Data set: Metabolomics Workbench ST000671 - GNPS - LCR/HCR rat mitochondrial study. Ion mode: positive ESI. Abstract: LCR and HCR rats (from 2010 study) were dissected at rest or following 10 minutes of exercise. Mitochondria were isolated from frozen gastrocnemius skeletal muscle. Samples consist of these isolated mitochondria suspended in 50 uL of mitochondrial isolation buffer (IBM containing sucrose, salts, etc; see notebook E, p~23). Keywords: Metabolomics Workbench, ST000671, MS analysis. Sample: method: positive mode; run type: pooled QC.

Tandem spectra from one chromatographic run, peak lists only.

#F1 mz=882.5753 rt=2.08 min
86.097 5
133.089 14
149.095 8
177.112 15
184.075 21
233.192 8
277.216 21
334.274 7
627.390 5
699.425 9
699.448 10
823.443 52
846.448 10
864.441 5
864.485 26
865.583 5
874.063 15
882.576 999

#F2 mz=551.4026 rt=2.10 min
89.062 423
133.081 156
133.094 195
173.097 89
175.098 45
177.115 180
221.150 50
520.337 231
534.361 234
542.888 999

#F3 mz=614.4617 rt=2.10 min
103.038 14
121.064 15
131.069 24
165.092 19
175.097 20
177.091 16
179.109 15
233.189 13
235.119 15
241.141 27
245.182 15
253.139 10
277.212 28
309.169 14
327.178 16
353.261 14
373.187 213
485.312 105
532.329 10
555.331 19
597.433 13
614.461 999

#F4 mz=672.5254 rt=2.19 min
89.061 22
133.086 37
177.111 27
184.073 130
221.136 11
295.195 30
371.241 11
395.309 18
397.253 10
459.278 162
489.325 11
489.359 45
552.440 42
612.337 9
613.318 24
613.345 18
613.378 9
637.417 22
637.449 34
655.484 28
655.509 9
672.523 999

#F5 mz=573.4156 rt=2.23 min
89.061 51
133.083 72
147.081 21
173.091 30
177.111 101
221.142 102
259.205 41
453.184 256
461.289 37
476.324 12
503.288 39
508.843 26
520.323 72
564.360 27
564.895 122
573.417 999

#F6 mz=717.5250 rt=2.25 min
59.064 102
89.059 188
133.081 268
176.073 44
177.109 309
184.072 315
192.954 46
503.294 335
504.292 223
504.310 999
532.412 153
674.344 258
699.378 263
699.419 88
717.528 767

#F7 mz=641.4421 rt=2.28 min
57.074 21
89.062 36
133.086 80
175.100 22
177.111 17
221.134 44
283.179 38
523.828 15
576.855 27
606.355 24
624.437 57
632.924 316
641.439 999

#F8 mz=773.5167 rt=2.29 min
57.074 8
89.061 40
131.071 12
133.083 43
177.118 42
247.200 8
247.221 17
257.185 11
267.116 12
277.213 18
277.230 9
303.235 18
344.223 13
765.000 20
771.016 20
773.517 999

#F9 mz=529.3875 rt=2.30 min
57.070 67
89.058 109
133.082 145
235.131 71
239.145 36
283.171 26
309.179 81
371.201 59
371.227 89
415.258 94
484.363 135
520.328 315
520.876 630
529.387 999

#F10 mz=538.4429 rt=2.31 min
83.086 14
100.113 163
538.451 999

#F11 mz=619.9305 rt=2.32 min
89.061 104
133.085 193
134.093 45
147.081 57
177.115 123
191.103 53
233.198 80
239.102 94
277.223 37
433.280 46
471.329 36
490.286 49
491.281 37
503.322 49
516.352 38
546.836 52
555.361 52
602.894 74
603.412 505
610.915 239
611.418 302
619.930 999

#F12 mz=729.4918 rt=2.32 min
89.060 16
133.086 56
175.098 24
177.115 24
247.219 30
275.208 14
277.216 28
299.195 11
305.157 11
319.224 33
344.229 32
353.206 12
371.250 29
467.809 14
521.338 29
658.959 16
694.358 11
708.494 26
711.962 17
715.470 11
716.471 23
729.493 999

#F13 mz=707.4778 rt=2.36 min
89.063 16
131.070 9
133.086 29
175.097 27
177.113 13
247.209 10
277.217 16
283.207 12
319.234 9
345.250 27
477.329 10
488.357 16
520.328 28
521.328 14
559.400 12
564.871 10
565.380 17
620.433 13
653.419 21
664.470 56
691.460 24
707.479 999

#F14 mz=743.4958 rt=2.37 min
87.041 19
89.062 30
121.063 10
133.084 13
184.075 14
476.322 19
664.489 7
683.308 30
725.462 23
743.488 999

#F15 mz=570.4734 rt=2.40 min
88.113 310
341.305 25
570.471 999

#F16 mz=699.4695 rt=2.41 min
184.066 199
699.479 999

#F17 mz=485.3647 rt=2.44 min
239.146 129
384.284 244
468.368 270
476.852 999

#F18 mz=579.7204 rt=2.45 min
89.063 60
101.111 144
133.082 37
177.107 255
221.138 95
277.212 80
361.207 303
459.279 68
562.397 741
579.715 999

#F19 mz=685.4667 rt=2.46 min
133.087 70
177.111 36
221.130 18
233.192 19
277.221 84
283.203 26
345.237 23
353.213 23
383.276 18
488.374 40
515.369 48
520.332 28
559.396 72
603.410 34
620.428 23
636.935 31
647.423 35
664.431 24
664.469 125
667.428 24
683.282 32
685.465 999

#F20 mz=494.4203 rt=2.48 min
83.085 25
100.113 179
434.281 19
494.421 999

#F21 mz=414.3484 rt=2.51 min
88.115 72
91.067 24
121.066 109
122.068 52
165.105 22
167.099 22
227.129 177
228.130 288
229.135 418
284.188 21
284.203 79
285.198 143
341.247 47
341.263 243
414.346 999

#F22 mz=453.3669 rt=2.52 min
59.064 756
239.149 999
240.153 532
436.370 843

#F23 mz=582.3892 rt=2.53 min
57.073 193
89.061 193
100.114 461
389.279 202
393.084 610
394.088 102
489.825 113
526.193 999
546.357 239
564.853 365

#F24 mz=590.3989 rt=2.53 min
57.070 52
133.083 13
177.112 15
461.246 98
590.391 999

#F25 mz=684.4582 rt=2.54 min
105.067 9
133.088 29
177.111 23
277.214 28
355.067 64
684.456 999

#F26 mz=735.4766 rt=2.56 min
57.070 8
89.066 10
133.087 45
134.095 24
175.101 7
177.116 29
184.080 19
191.100 11
233.190 8
235.112 17
259.197 13
277.220 30
279.146 9
335.219 35
381.729 16
425.767 17
675.335 28
675.368 7
718.528 29
726.974 59
733.121 15
735.480 999

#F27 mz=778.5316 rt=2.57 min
89.062 248
101.065 132
133.083 76
147.079 319
175.093 174
761.534 999

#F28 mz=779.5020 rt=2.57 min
103.041 18
133.087 10
143.156 122
177.118 16
233.109 14
277.209 20
638.435 15
701.396 8
719.297 24
771.024 42
779.503 999

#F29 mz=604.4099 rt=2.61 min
87.042 26
121.064 26
133.090 61
165.090 23
233.194 16
261.212 34
277.218 41
405.241 21
473.311 46
474.308 61
475.304 46
475.322 23
516.363 32
517.361 68
517.396 16
530.828 49
586.458 17
586.882 43
587.402 51
587.446 177
602.498 43
604.414 999

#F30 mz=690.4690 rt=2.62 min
71.086 21
89.062 48
121.066 28
133.082 77
133.100 29
147.074 41
165.093 22
177.112 50
177.123 34
184.072 106
221.137 75
247.199 53
265.181 55
347.302 109
353.221 32
507.361 38
547.373 59
631.316 42
673.470 109
673.503 434
690.470 999

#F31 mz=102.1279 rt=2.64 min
57.071 18
60.047 326
60.083 156
102.129 999

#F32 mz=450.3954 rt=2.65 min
55.058 53
100.114 999

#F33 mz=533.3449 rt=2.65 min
121.063 67
133.087 70
165.090 156
177.110 81
234.191 139
277.223 252
278.217 658
404.238 244
516.346 448
516.368 999

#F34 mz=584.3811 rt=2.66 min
89.055 13
89.063 13
133.092 32
177.118 74
233.183 64
247.207 66
277.227 70
303.225 24
524.123 32
584.383 999

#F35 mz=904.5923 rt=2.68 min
133.085 5
175.096 9
184.072 32
209.117 14
233.191 5
265.167 10
277.216 22
341.312 13
421.275 10
732.453 13
744.454 6
840.586 7
886.495 33
886.557 54
901.676 14
902.237 11
904.589 999

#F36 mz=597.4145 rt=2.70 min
89.062 37
121.066 26
131.071 18
133.085 36
163.109 20
171.083 41
175.107 20
177.112 31
233.186 35
257.188 75
257.204 37
277.208 52
319.233 104
444.337 49
532.386 54
533.381 72
559.380 37
570.885 37
571.351 37
576.422 112
583.373 37
597.411 999

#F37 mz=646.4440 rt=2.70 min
71.085 103
89.061 144
133.087 177
135.078 142
177.124 163
184.068 291
203.106 131
233.194 140
353.219 230
389.345 242
392.286 334
459.215 263
503.318 584
505.381 413
525.811 211
573.397 293
581.876 665
628.388 307
629.415 231
629.450 768
629.472 999
637.939 696

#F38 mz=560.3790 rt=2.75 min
86.097 51
89.055 52
133.085 79
149.098 17
177.113 55
292.055 47
430.725 57
542.872 64
560.386 999

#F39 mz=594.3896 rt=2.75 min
271.151 59
341.304 827
383.279 35
482.323 207
594.393 999

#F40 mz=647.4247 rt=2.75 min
57.072 18
89.056 6
133.085 69
177.114 55
191.088 16
221.141 27
233.188 36
277.214 40
425.760 25
488.364 39
504.309 13
505.395 54
506.394 13
526.306 14
587.204 58
629.393 45
630.476 105
638.924 60
647.425 999

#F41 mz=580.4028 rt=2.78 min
57.074 59
87.047 39
121.064 63
133.086 34
147.079 30
177.115 29
191.108 61
209.119 21
233.192 69
277.222 65
303.240 34
309.195 77
367.199 28
439.332 124
439.346 200
459.756 31
459.780 31
515.815 22
515.836 162
562.337 23
571.883 138
580.404 999

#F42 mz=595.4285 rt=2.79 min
57.071 16
89.061 20
121.066 47
133.082 22
133.093 15
165.093 63
177.111 26
233.189 52
259.201 28
277.201 21
277.227 57
342.310 36
389.334 34
474.801 9
530.858 198
595.425 999

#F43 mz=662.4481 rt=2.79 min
89.060 17
121.064 11
133.084 26
165.086 24
175.097 36
177.109 30
210.120 15
239.146 18
277.211 31
330.716 19
352.731 16
355.181 13
503.302 11
532.379 12
547.378 24
634.412 56
644.464 19
645.464 13
645.496 13
653.914 38
653.940 87
662.447 999

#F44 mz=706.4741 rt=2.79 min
89.061 11
131.069 10
133.085 32
165.092 9
177.112 18
221.140 9
233.190 14
259.211 8
277.217 19
303.237 9
321.241 12
396.771 10
440.795 8
590.394 24
591.405 13
634.418 17
652.402 10
678.443 20
689.490 12
689.524 15
697.961 52
706.476 999

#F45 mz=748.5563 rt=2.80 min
89.059 6
133.086 22
177.111 18
221.140 6
245.189 7
247.204 5
263.206 13
307.230 9
361.307 23
535.312 10
633.422 102
689.366 6
731.532 126
746.182 11
748.557 999

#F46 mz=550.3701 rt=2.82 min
159.072 51
259.203 129
392.302 537
532.330 46
550.364 999

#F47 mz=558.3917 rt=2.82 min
57.068 37
87.048 18
133.088 91
221.160 44
359.209 260
389.347 58
415.266 20
415.283 80
427.320 81
437.749 144
457.313 84
485.334 22
485.362 97
493.811 153
494.321 65
539.697 46
541.401 393
549.882 104
558.393 999

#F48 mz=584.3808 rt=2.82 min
57.076 31
89.061 10
121.066 45
147.084 37
233.188 78
321.243 73
513.828 70
584.381 999

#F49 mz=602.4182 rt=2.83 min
57.075 52
89.062 39
103.037 19
131.075 11
133.085 59
135.081 43
175.098 49
221.147 55
277.227 100
294.164 32
347.312 155
439.343 19
481.784 122
537.833 140
585.375 90
585.420 112
593.897 113
602.417 999

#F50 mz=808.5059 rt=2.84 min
57.077 6
131.065 6
149.094 9
191.085 14
233.190 11
259.202 9
275.236 12
277.218 14
321.253 7
764.360 20
790.478 10
808.503 999

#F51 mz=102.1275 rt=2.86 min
60.048 284
60.084 180
74.095 12
102.131 999

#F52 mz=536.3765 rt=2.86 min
57.072 41
57.076 51
121.068 25
147.086 55
175.100 15
177.128 135
277.217 94
277.227 85
278.222 19
471.809 98
527.865 91
536.377 999

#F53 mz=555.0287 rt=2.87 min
57.076 20
57.086 24
87.047 10
93.073 40
102.126 21
165.089 40
177.107 55
265.165 51
277.210 35
277.227 43
555.029 999

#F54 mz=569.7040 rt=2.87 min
89.062 65
233.194 35
534.467 106
569.708 999

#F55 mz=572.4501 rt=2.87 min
121.064 13
133.089 45
177.118 24
209.117 21
221.150 16
277.221 16
315.179 27
359.202 103
361.318 18
415.274 99
427.302 34
443.306 92
457.323 32
471.324 15
471.345 37
555.427 292
572.456 999

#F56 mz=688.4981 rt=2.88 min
101.060 21
125.001 24
133.085 16
177.112 14
184.073 206
333.285 9
361.315 9
671.460 79
688.504 999

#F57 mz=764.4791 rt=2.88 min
57.075 8
121.066 16
131.067 9
133.094 12
149.098 16
165.095 15
175.102 5
177.113 7
205.084 23
209.115 15
233.191 8
259.211 13
277.228 18
454.766 6
542.809 6
747.539 95
764.480 999

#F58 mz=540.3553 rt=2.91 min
57.072 40
103.042 53
165.094 22
277.219 87
323.730 94
540.355 999

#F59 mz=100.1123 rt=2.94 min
53.040 39
55.058 883
83.087 685
100.114 999

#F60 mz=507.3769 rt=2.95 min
57.071 71
77.041 18
121.065 44
133.085 55
175.101 20
277.212 75
386.736 153
442.802 234
498.867 129
507.375 999

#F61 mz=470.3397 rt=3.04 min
57.071 27
88.114 51
121.063 100
165.085 249
177.126 97
209.124 79
277.217 121
327.219 66
327.302 99
405.764 183
435.299 341
453.360 155
461.824 247
470.345 999

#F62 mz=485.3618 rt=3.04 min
57.073 58
89.058 11
113.134 20
121.068 19
133.086 35
147.077 17
149.096 12
165.090 29
177.115 26
209.122 26
271.173 11
272.158 28
277.215 24
309.188 15
321.255 29
364.728 14
420.788 137
421.293 20
468.380 20
476.849 31
476.862 10
485.365 999

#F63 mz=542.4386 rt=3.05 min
133.084 37
165.091 21
271.151 351
289.211 54
315.189 114
383.285 63
482.234 211
507.417 480
542.435 999
